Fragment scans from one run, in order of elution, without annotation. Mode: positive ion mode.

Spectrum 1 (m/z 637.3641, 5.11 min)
210.113	175
188.100	173
177.110	554
166.088	233
146.092	265
144.074	221
133.083	999
124.078	321
102.066	280
89.058	468

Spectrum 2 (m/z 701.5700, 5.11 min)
232.125	175
221.135	201
177.110	548
166.088	201
155.096	238
146.092	297
133.083	999
124.079	413
102.066	338
89.058	477

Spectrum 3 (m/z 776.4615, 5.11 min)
265.163	304
221.136	212
188.100	186
177.109	707
155.097	211
146.092	263
133.084	999
124.077	243
102.065	204
89.057	463

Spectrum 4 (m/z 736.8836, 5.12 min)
221.135	260
188.100	222
177.109	474
166.087	222
155.096	235
146.090	256
133.084	999
124.079	271
102.066	356
89.058	438

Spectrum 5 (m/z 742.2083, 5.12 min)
221.135	298
210.114	213
177.109	848
168.103	188
166.087	211
146.092	342
133.083	999
124.078	365
102.065	312
89.058	519

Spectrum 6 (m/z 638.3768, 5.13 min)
188.100	179
177.109	630
166.087	257
146.091	264
144.075	195
133.084	999
124.078	471
102.065	449
89.058	773
80.053	207

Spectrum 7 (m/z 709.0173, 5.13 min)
221.138	155
177.109	609
168.105	166
166.087	207
146.091	179
133.083	999
124.078	414
102.065	202
89.058	465
80.053	151

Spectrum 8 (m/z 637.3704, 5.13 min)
188.100	148
177.109	586
166.087	189
155.097	157
146.091	305
144.074	242
133.083	999
124.078	414
102.065	338
89.058	580

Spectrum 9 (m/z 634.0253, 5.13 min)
221.136	175
188.100	201
177.110	485
166.087	249
146.091	324
144.074	258
133.083	999
124.078	469
102.065	285
89.058	656

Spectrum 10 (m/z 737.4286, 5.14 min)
644.014	390
188.102	273
177.110	883
168.104	349
155.097	370
146.091	539
144.074	331
133.083	999
124.077	592
89.058	569

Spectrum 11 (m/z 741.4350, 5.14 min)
254.141	201
221.136	376
177.110	792
166.088	201
155.096	211
146.090	348
133.084	999
124.078	387
102.066	216
89.057	519

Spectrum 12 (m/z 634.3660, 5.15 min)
221.135	186
177.109	686
166.087	301
155.096	168
146.091	335
144.075	192
133.083	999
124.078	563
102.066	301
89.058	545

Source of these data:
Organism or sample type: Homo sapiens
MS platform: maXis
Study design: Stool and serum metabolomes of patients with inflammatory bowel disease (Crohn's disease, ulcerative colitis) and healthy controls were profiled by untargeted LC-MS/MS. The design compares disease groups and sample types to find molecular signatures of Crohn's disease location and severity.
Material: feces
Clinical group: Crohn's disease
Study: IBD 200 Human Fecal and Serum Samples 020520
